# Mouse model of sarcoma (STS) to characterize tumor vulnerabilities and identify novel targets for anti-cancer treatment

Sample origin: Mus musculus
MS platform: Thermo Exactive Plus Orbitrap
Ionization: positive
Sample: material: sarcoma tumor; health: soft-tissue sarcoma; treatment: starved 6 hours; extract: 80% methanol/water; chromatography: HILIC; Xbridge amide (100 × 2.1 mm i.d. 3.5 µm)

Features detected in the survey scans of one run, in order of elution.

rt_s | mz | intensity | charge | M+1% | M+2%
145 | 287.044 | 6.3e4 | - | - | -
145 | 389.057 | 5.7e4 | - | - | -
145 | 395.048 | 5.2e4 | - | - | -
145 | 128.071 | 4.1e4 | - | - | -
145 | 391.779 | 3.9e4 | - | - | -
145 | 102.128 | 3.5e4 | - | - | -
145 | 441.369 | 3.1e4 | - | - | -
145 | 165.091 | 2.6e4 | - | - | -
145 | 201.124 | 2.3e4 | - | - | -
145 | 84.584 | 2.2e4 | - | - | -
146 | 583.378 | 3.1e5 | 2 | 76 | -
146 | 446.054 | 2.1e5 | - | - | -
146 | 71.084 | 1.8e5 | - | - | -
146 | 444.057 | 1.8e5 | - | - | -
146 | 533.352 | 5.4e4 | - | - | -
146 | 385.348 | 4.2e4 | - | - | -
146 | 502.368 | 3.2e4 | - | - | -
146 | 551.062 | 3.2e4 | - | - | -
146 | 784.578 | 3.0e4 | - | - | -
146 | 405.348 | 2.9e4 | - | - | -
146 | 367.336 | 2.9e4 | - | - | -
146 | 601.366 | 2.8e4 | 2 | 71 | -
147 | 708.649 | 6.0e4 | 1 | 60 | -
147 | 552.061 | 5.2e4 | - | - | -
147 | 129.048 | 3.3e4 | - | - | -
147 | 144.121 | 2.2e4 | - | - | -
148 | 397.379 | 1.7e5 | 1 | 29 | -
148 | 401.342 | 1.3e5 | 1 | 33 | -
148 | 351.100 | 5.3e4 | - | - | -
148 | 122.097 | 3.5e4 | - | - | -
148 | 746.569 | 3.0e4 | - | - | -
148 | 123.964 | 2.7e4 | - | - | -
148 | 73.065 | 2.6e4 | - | - | -
149 | 711.070 | 3.2e5 | 1 | 15 | -
149 | 371.284 | 3.2e5 | 1 | 24 | -
149 | 715.064 | 3.1e5 | - | - | -
149 | 242.183 | 2.8e5 | - | - | -
149 | 638.338 | 2.6e5 | 1 | 42 | -
149 | 621.310 | 2.5e5 | 1 | 43 | -
149 | 709.073 | 1.7e5 | - | - | -
149 | 388.316 | 1.5e5 | - | - | -
149 | 448.051 | 1.3e5 | - | - | -
149 | 261.196 | 1.1e5 | - | - | -
149 | 129.050 | 7.7e4 | - | - | -
149 | 418.379 | 6.9e4 | - | - | -
149 | 450.047 | 6.5e4 | - | - | -
149 | 113.132 | 6.2e4 | - | - | -
149 | 375.326 | 6.0e4 | - | - | -
149 | 92.954 | 5.3e4 | - | - | -
149 | 388.309 | 4.6e4 | - | - | -
149 | 720.553 | 4.6e4 | 2 | 62 | -
149 | 707.075 | 4.6e4 | - | - | -
149 | 170.855 | 4.0e4 | - | - | -
149 | 259.179 | 3.6e4 | - | - | -
149 | 414.270 | 3.5e4 | - | - | -
149 | 495.064 | 3.4e4 | - | - | -
149 | 101.056 | 3.4e4 | - | - | -
149 | 223.170 | 3.4e4 | - | - | -
149 | 437.302 | 3.4e4 | - | - | -
149 | 204.087 | 3.4e4 | - | - | -
149 | 315.178 | 3.1e4 | - | - | -
149 | 94.921 | 2.8e4 | - | - | -
150 | 526.362 | 5.0e5 | 2 | 61 | -
150 | 764.610 | 3.5e5 | 1 | 30 | -
150 | 359.240 | 2.9e5 | 1 | 25 | -
150 | 371.354 | 1.9e5 | 1 | 22 | -
150 | 398.242 | 1.7e5 | 1 | 21 | -
150 | 414.215 | 1.7e5 | - | - | -
150 | 429.241 | 1.5e5 | 1 | 27 | -
150 | 759.654 | 9.5e4 | 1 | 19 | -
150 | 442.059 | 8.7e4 | - | - | -
150 | 457.277 | 8.6e4 | - | - | -
150 | 391.352 | 8.1e4 | - | - | -
150 | 285.204 | 7.9e4 | - | - | -
150 | 666.368 | 7.4e4 | - | - | -
150 | 301.178 | 7.3e4 | - | - | -
150 | 458.384 | 7.1e4 | - | - | -
150 | 469.228 | 6.9e4 | - | - | -
150 | 413.265 | 6.5e4 | - | - | -
150 | 392.287 | 5.7e4 | - | - | -
150 | 554.057 | 5.7e4 | - | - | -
150 | 473.251 | 5.2e4 | - | - | -
150 | 421.330 | 3.1e4 | - | - | -
152 | 114.893 | 4.1e5 | - | - | -
152 | 80.948 | 3.7e5 | - | - | -
152 | 146.981 | 2.6e5 | - | - | -
152 | 102.063 | 2.4e5 | 1 | 5 | -
152 | 98.919 | 2.2e5 | - | - | -
152 | 170.072 | 1.5e5 | - | - | -
152 | 103.956 | 1.3e5 | - | - | -
152 | 185.115 | 1.2e5 | - | - | -
152 | 139.915 | 9.6e4 | - | - | -
152 | 121.966 | 8.6e4 | - | - | -
152 | 388.321 | 8.4e4 | - | - | -
152 | 129.051 | 7.2e4 | - | - | -
152 | 116.891 | 6.7e4 | - | - | -
152 | 259.176 | 5.6e4 | - | - | -
152 | 371.554 | 4.9e4 | - | - | -
152 | 213.110 | 2.9e4 | - | - | -
153 | 540.426 | 1.2e5 | 1 | 27 | -
153 | 430.285 | 1.2e5 | 1 | 24 | -
153 | 447.348 | 1.2e5 | 1 | 46 | -
153 | 371.548 | 4.6e4 | - | - | -
153 | 503.051 | 4.4e4 | - | - | -
153 | 473.317 | 3.6e4 | - | - | -
154 | 71.085 | 4.6e5 | 1 | 6 | -
154 | 71.084 | 3.8e5 | 1 | 7 | -
154 | 92.828 | 2.7e5 | - | - | -
154 | 372.294 | 2.3e5 | - | - | -
154 | 391.285 | 1.9e5 | - | - | -
154 | 758.651 | 1.8e5 | - | - | -
154 | 717.061 | 1.7e5 | - | - | -
154 | 467.231 | 1.7e5 | 1 | 22 | -
154 | 499.058 | 1.6e5 | - | - | -
154 | 497.060 | 1.4e5 | - | - | -
154 | 451.256 | 1.3e5 | 1 | 13 | -
154 | 501.055 | 9.9e4 | - | - | -
154 | 285.048 | 9.0e4 | - | - | -
154 | 93.079 | 8.8e4 | - | - | -
154 | 719.059 | 7.2e4 | - | - | -
154 | 371.080 | 6.0e4 | - | - | -
154 | 663.454 | 5.0e4 | - | - | -
154 | 444.404 | 5.0e4 | - | - | -
154 | 97.084 | 5.0e4 | - | - | -
154 | 716.061 | 4.0e4 | - | - | -
154 | 563.440 | 3.6e4 | - | - | -
154 | 614.404 | 3.5e4 | - | - | -
155 | 454.369 | 1.2e5 | 1 | 37 | -
155 | 451.389 | 6.0e4 | - | - | -
155 | 427.310 | 3.8e4 | - | - | -
155 | 115.070 | 3.3e4 | - | - | -
155 | 370.368 | 3.2e4 | - | - | -
155 | 498.463 | 3.1e4 | - | - | -
156 | 449.266 | 1.2e5 | 1 | 28 | -
156 | 371.390 | 7.4e4 | - | - | -
156 | 376.298 | 5.9e4 | - | - | -
156 | 352.358 | 4.6e4 | - | - | -
156 | 780.582 | 2.3e4 | - | - | -
158 | 675.676 | 2.3e5 | 1 | 51 | -
158 | 445.971 | 1.8e5 | 3 | 54 | -
158 | 409.379 | 1.7e5 | 1 | 30 | -
158 | 130.065 | 1.5e5 | - | - | -
158 | 320.296 | 1.0e5 | 1 | 29 | -
158 | 321.316 | 6.2e4 | - | - | -
158 | 360.325 | 6.0e4 | - | - | -
158 | 640.392 | 5.8e4 | - | - | -
158 | 105.954 | 4.1e4 | - | - | -
158 | 157.076 | 2.9e4 | - | - | -
159 | 577.520 | 3.7e5 | 1 | 37 | -
159 | 191.082 | 2.0e5 | - | - | -
159 | 667.951 | 1.1e5 | 2 | 79 | -
159 | 568.458 | 9.6e4 | - | - | -
159 | 128.071 | 8.5e4 | - | - | -
159 | 412.379 | 3.1e4 | - | - | -
159 | 384.404 | 3.1e4 | - | - | -
160 | 137.071 | 4.7e5 | - | - | -
160 | 207.061 | 4.5e5 | - | - | -
160 | 760.585 | 4.5e5 | 1 | 39 | 21
160 | 215.139 | 4.3e5 | - | - | -
160 | 788.616 | 4.3e5 | 1 | 43 | -
160 | 103.087 | 4.0e5 | - | - | -
160 | 650.439 | 3.7e5 | - | - | -
160 | 253.165 | 3.6e5 | - | - | -
160 | 758.569 | 3.2e5 | 1 | 49 | -
160 | 766.560 | 2.7e5 | 1 | 45 | -
160 | 97.040 | 2.6e5 | - | - | -
160 | 175.087 | 2.5e5 | - | - | -
160 | 474.358 | 2.3e5 | - | - | -
160 | 165.114 | 2.1e5 | - | - | -
160 | 354.286 | 1.6e5 | - | - | -
160 | 83.060 | 1.6e5 | - | - | -
160 | 328.233 | 1.6e5 | - | - | -
160 | 166.098 | 1.5e5 | - | - | -
160 | 782.569 | 1.5e5 | 1 | 47 | -
160 | 603.535 | 1.5e5 | 1 | 39 | -
160 | 85.026 | 1.4e5 | - | - | -
160 | 134.064 | 1.4e5 | - | - | -
160 | 678.469 | 1.3e5 | - | - | -
160 | 734.569 | 1.2e5 | - | - | -
160 | 86.060 | 1.1e5 | - | - | -
160 | 784.584 | 1.1e5 | - | - | -
160 | 810.601 | 1.1e5 | - | - | -
160 | 768.537 | 9.1e4 | - | - | -
160 | 176.071 | 9.1e4 | - | - | -
160 | 548.336 | 8.9e4 | - | - | -
160 | 732.554 | 8.6e4 | - | - | -
160 | 372.260 | 7.8e4 | - | - | -
160 | 814.632 | 7.1e4 | - | - | -
160 | 816.573 | 7.0e4 | - | - | -
160 | 128.107 | 6.2e4 | - | - | -
160 | 197.165 | 6.0e4 | - | - | -
160 | 834.600 | 6.0e4 | - | - | -
160 | 221.092 | 5.7e4 | - | - | -
160 | 878.574 | 5.2e4 | - | - | -
160 | 279.094 | 4.6e4 | - | - | -
160 | 70.065 | 4.5e4 | - | - | -
161 | 351.244 | 5.1e5 | - | - | -
161 | 412.342 | 3.9e5 | 1 | 26 | -
161 | 446.327 | 3.8e5 | - | - | -
161 | 788.544 | 3.4e5 | 1 | 41 | -
